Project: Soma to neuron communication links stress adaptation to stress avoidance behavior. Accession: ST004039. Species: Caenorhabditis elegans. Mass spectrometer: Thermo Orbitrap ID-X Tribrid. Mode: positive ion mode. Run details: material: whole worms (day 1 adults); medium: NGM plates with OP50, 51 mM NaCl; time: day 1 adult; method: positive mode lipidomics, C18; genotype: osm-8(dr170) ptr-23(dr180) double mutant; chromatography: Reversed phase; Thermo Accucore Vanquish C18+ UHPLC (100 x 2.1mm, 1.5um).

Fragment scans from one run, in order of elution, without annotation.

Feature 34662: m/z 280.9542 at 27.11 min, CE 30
strong (>30%): 104.9923
medium (5-30%): 123.0809 266.0959 204.0384 228.1524

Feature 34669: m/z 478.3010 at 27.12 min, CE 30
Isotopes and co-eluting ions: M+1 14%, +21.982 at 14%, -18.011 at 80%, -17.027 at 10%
strong (>30%): 99.0434 115.0753 59.0603 169.0861 97.0645 141.1565 439.1680

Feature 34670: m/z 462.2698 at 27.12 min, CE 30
strong (>30%): 59.0602 88.1121 102.1277 99.0440 258.3192 315.2343 123.0801

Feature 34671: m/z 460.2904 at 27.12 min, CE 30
strong (>30%): 88.1120 119.0855 102.1273 275.2422 169.1778 178.2035 117.0802 57.9052

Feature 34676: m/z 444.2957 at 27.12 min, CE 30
strong (>30%): 88.1121 123.0808 203.2739 195.4178 269.5544 53.5403 178.2997 186.6743 61.2598
medium (5-30%): 155.3442 180.3576

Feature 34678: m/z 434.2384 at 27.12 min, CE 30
strong (>30%): 74.0964 88.1123 240.2540 78.9691 97.0643 59.0605 199.9325 114.9206

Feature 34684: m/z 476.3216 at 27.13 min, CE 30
strong (>30%): 59.0602 56.0476 372.3047 139.9678 97.0649 148.8825 208.7909

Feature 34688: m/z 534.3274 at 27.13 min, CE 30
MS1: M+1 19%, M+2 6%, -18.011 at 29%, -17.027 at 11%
strong (>30%): 88.1121 239.0875 157.8278 113.0601 300.0869 393.7536 152.0230 156.8042

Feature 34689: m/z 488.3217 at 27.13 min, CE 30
strong (>30%): 88.1120 123.0797 59.0605 120.3702 53.6147 156.3291

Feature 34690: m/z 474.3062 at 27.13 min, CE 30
strong (>30%): 123.0809 88.1119 365.0239 258.9768

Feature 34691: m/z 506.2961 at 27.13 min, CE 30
strong (>30%): 88.1120 97.0645 99.0435 236.7377 113.0593 405.8780 123.0810

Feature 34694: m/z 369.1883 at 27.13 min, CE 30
strong (>30%): 73.9288 72.4786 66.6416

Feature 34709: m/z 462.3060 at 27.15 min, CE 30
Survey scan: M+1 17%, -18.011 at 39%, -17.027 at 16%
strong (>30%): 88.1120 99.0438 59.0602 113.0596

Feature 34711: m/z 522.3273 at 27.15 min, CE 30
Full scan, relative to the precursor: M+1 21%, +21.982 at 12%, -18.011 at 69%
strong (>30%): 264.0212 101.0597 520.6555

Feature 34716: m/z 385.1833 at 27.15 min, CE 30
strong (>30%): 88.1120 51.0542 183.8562 110.1320 63.9798

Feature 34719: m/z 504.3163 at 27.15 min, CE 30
strong (>30%): 88.1118 169.0848 59.0604 65.9315 278.7961 192.9963

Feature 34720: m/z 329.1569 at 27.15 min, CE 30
strong (>30%): 329.1592 96.8190 52.9680 119.9483

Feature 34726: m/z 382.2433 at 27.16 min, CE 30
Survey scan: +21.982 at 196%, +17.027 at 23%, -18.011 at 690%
strong (>30%): 68.0702 77.9629 313.2769 330.6812

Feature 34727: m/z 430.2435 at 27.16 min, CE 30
strong (>30%): 88.1121 310.1396
medium (5-30%): 119.9088 322.3732 175.7902 314.0076 129.1597 307.9729

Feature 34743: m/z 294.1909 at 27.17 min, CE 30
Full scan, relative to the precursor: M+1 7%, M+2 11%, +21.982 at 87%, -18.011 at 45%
strong (>30%): 263.2388 168.7535 74.1286 77.0580 117.6528

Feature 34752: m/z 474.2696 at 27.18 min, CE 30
strong (>30%): 88.1124 56.4338 350.2958 110.3455 374.2599 131.3383

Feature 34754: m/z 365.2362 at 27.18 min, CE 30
strong (>30%): 104.9925 144.6361 55.3649 219.1018

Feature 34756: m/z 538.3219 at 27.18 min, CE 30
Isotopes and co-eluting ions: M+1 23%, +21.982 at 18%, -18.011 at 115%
strong (>30%): 77.0833 414.5059 166.2166 83.0896

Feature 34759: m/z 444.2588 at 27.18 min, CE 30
strong (>30%): 88.1119 352.6203 206.0657 336.9323 102.6675

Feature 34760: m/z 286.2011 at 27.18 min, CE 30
strong (>30%): 158.4530

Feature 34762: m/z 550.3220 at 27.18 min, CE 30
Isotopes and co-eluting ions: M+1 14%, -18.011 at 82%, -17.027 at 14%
strong (>30%): 62.7536 285.9629 61.0863

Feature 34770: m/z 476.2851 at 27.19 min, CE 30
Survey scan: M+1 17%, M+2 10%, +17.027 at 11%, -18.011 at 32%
strong (>30%): 99.0446 216.7828 266.2594 88.1120 68.8991

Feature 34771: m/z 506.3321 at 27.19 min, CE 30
strong (>30%): 88.1120 99.0438 123.0796 97.0641 153.9197 503.1830

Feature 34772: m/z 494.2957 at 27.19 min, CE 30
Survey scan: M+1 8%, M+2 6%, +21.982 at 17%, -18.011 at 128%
strong (>30%): 382.4034 74.0964 101.0598 59.0605 160.1939 201.2206

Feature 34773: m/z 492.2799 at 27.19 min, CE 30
strong (>30%): 88.1118 59.0603 268.9729 139.1328 158.1804

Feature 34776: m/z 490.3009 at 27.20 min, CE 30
strong (>30%): 88.1121 59.0604 123.0806 99.0445 121.1488 223.0356 97.0651 203.8611 401.6951 307.7441 59.9375 200.2435 76.0512

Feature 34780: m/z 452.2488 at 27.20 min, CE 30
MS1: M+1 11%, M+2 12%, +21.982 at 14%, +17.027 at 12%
strong (>30%): 143.3627 111.1359 62.5969 54.7266 77.8278

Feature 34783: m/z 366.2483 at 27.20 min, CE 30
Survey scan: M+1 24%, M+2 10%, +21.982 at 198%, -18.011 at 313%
strong (>30%): 55.7413 63.2702 310.5583 60.6644 221.0116 56.3862 61.6187

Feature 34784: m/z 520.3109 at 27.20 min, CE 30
strong (>30%): 99.0440 88.1115 97.0649 102.1276 140.1670

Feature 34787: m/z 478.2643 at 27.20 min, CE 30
strong (>30%): 99.0442 113.0601 97.0651 59.0602 346.0915 294.0947

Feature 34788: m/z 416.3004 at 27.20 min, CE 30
strong (>30%): 88.1120 249.6901 55.3875 196.0421 87.9785 63.7457 89.3458

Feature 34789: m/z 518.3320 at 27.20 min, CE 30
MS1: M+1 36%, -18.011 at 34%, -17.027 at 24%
strong (>30%): 88.1121 102.1273 136.0530 311.7612

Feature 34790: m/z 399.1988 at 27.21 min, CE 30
strong (>30%): 59.0603 80.8283 66.0863 138.4917 302.6292 190.4886 61.1454

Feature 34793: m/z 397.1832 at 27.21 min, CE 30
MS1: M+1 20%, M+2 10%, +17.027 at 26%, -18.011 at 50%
strong (>30%): 93.2134 123.0419 54.2261 390.8328 257.4619

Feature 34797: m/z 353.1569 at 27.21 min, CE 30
strong (>30%): 123.0810 353.1536

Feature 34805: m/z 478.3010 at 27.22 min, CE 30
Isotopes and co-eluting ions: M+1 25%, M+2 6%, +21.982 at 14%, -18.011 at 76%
strong (>30%): 169.0867 59.0600 88.1124 473.3033 131.8761 389.0596 109.9588

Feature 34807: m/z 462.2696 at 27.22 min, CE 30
strong (>30%): 88.1120 99.0442 102.1281 97.0649 157.0855 123.0806 101.0595 53.8959 292.7422 56.9334

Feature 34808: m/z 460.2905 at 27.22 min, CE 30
strong (>30%): 88.1119 119.0857 67.9746 144.1042 337.2771 194.9587

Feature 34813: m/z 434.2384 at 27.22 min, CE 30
strong (>30%): 88.1118 97.0651 74.0964 123.0804

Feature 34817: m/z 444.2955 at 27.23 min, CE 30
strong (>30%): 88.1120 99.0093 221.9651 66.0639 86.8787

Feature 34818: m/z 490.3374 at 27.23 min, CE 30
strong (>30%): 88.1119 113.0594 157.8150 97.0648 89.9062 183.2243

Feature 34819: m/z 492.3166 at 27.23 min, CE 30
strong (>30%): 74.0966 117.2554 184.8734 100.6949 62.7130 134.1751

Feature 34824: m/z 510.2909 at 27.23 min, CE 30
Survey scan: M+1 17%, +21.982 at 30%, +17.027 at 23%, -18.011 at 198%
strong (>30%): 79.2535 76.4202 440.9622 91.7469

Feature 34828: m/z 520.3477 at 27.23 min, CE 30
strong (>30%): 88.1118 372.1780 233.7817 355.8632

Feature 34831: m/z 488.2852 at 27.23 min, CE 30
strong (>30%): 88.1121 72.7325 98.4716 84.4046

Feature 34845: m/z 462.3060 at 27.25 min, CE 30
strong (>30%): 88.1118 97.0650 169.0856 123.0804 99.0443 102.1269 356.4185

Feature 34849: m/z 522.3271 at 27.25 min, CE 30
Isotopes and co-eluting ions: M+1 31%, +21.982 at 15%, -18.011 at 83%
strong (>30%): 115.1365 97.0659 262.8805 241.9591 110.9552

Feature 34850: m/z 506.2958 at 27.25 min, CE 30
strong (>30%): 88.1120 99.0441 97.0645 123.0797 95.0851

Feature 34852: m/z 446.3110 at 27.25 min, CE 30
strong (>30%): 88.1119 59.0604 102.1271
medium (5-30%): 150.9182

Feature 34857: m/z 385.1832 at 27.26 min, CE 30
strong (>30%): 97.0651 88.1127 109.0649

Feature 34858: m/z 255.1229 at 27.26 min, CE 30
strong (>30%): 99.2006 167.1060 137.0951 86.7030 76.9760

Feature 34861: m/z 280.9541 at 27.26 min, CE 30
strong (>30%): 104.9919
medium (5-30%): 195.0182 214.8709 69.0692

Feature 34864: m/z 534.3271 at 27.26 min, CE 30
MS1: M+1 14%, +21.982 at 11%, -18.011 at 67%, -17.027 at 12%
strong (>30%): 398.3960 99.0441 88.1118 341.1981 103.1352 380.0989 91.0891 196.1936 289.6889 84.0056

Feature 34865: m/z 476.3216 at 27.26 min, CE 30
strong (>30%): 88.1120 59.0603 97.0650 104.9673 102.9078

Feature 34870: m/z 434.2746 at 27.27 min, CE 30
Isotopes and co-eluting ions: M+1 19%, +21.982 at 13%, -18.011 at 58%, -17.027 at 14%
strong (>30%): 59.0604 88.1118 99.0442 169.0840 74.0965 366.9138 73.0386

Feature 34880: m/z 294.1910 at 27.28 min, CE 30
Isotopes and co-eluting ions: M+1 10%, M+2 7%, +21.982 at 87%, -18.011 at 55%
strong (>30%): 74.5032 136.7390 57.1262 51.2321

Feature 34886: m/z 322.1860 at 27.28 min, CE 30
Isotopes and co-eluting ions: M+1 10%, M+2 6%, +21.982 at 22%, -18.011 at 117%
strong (>30%): 120.3189 58.9570 50.0868 106.8382 62.5181 97.6208 193.5908 59.9539 54.5009 64.4145

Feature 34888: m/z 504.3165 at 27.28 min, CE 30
strong (>30%): 88.1122 101.0597 59.0604 123.0804 251.9479 278.1497 90.9837

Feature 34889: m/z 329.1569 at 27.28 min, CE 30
strong (>30%): 329.1570 250.8120 138.1671 162.8974

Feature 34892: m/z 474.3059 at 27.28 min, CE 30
strong (>30%): 88.1118 117.4110 70.6361 322.4178 103.5525 51.7774

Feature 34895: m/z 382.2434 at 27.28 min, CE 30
strong (>30%): 214.1969 138.8968 107.1202

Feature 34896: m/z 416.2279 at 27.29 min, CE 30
strong (>30%): 88.1120 238.1785 113.0597 59.0605 301.0951 156.1495

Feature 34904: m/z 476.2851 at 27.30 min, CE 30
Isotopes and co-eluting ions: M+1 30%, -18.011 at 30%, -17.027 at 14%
strong (>30%): 59.0604 74.0964 389.8761 153.8437 275.0310

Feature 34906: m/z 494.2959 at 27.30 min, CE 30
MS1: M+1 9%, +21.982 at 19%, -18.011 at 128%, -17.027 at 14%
strong (>30%): 150.6667 187.2984 284.4231 107.7529

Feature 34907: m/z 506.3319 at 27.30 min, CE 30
strong (>30%): 88.1119 99.0442 59.0602 97.0647 129.9124 104.9160

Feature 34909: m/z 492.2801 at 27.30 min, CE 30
strong (>30%): 97.0650 88.1123 59.0602 202.0807

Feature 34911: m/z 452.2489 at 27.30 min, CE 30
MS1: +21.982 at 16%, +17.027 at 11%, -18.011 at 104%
strong (>30%): 207.6907 54.7367 51.2801

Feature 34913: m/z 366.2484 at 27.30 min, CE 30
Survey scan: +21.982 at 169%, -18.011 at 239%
strong (>30%): 76.7710 60.3142 86.3908 51.7655 181.7067

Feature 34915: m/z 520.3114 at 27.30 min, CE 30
strong (>30%): 113.0595 97.0648 88.1117 169.0854 255.1169 99.0438 386.3935

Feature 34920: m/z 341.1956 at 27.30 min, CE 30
strong (>30%): 209.0786 117.3995 72.7253 55.5686 60.2873

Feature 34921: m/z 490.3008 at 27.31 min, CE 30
strong (>30%): 88.1117 54.1753 97.0648 65.6056

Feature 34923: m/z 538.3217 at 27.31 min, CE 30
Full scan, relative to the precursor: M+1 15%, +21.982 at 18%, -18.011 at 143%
strong (>30%): 345.0594 60.9873 266.9990 318.9550

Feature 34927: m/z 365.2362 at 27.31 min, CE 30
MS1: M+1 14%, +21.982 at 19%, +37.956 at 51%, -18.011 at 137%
strong (>30%): 104.9922 59.0603 103.0578 135.9843

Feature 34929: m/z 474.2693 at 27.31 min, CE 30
strong (>30%): 88.1120 123.0808 175.1787 374.1176

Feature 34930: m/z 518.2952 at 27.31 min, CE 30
strong (>30%): 88.1124 156.0591 109.0643 59.0605 306.7031 516.4884

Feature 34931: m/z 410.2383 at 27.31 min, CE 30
strong (>30%): 278.8483 317.2415 239.2476 93.8697

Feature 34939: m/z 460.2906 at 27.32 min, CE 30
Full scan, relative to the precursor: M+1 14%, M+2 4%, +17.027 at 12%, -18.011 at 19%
strong (>30%): 88.1120 59.0604 113.0598 243.9873 225.2518 133.9695 289.2812

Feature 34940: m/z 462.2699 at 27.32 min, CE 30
strong (>30%): 88.1122 97.0650 113.0598 102.1269 294.8023 169.0847 51.9531 281.8971 100.0216 416.7365

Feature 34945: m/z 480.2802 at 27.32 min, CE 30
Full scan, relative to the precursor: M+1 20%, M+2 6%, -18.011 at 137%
strong (>30%): 406.4353 135.6848 156.2760 332.6571 147.6472 79.5911 296.9123

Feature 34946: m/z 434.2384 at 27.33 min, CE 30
strong (>30%): 88.1120 74.0966 59.0604 123.0801 165.0141 219.8447

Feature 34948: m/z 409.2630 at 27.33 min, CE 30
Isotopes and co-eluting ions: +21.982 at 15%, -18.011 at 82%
strong (>30%): 203.8942 245.1803 115.9253 397.0756 169.0675 190.7806

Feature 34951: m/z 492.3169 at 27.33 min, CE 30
strong (>30%): 59.0603 88.1119 123.0804 363.7748 73.0651

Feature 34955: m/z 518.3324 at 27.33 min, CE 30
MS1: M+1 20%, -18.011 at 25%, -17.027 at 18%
strong (>30%): 88.1123 71.6864 200.6368 152.9256

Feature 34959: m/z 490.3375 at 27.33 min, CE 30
strong (>30%): 88.1121 59.0603 425.1005 72.9343 73.0651

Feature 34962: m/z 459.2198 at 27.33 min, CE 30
strong (>30%): 88.1120 61.0791 145.6100 74.6445 168.7863 73.2846 166.8668 52.4895

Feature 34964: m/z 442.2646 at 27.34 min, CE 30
strong (>30%): 334.8362 135.0939 186.0824 64.9665
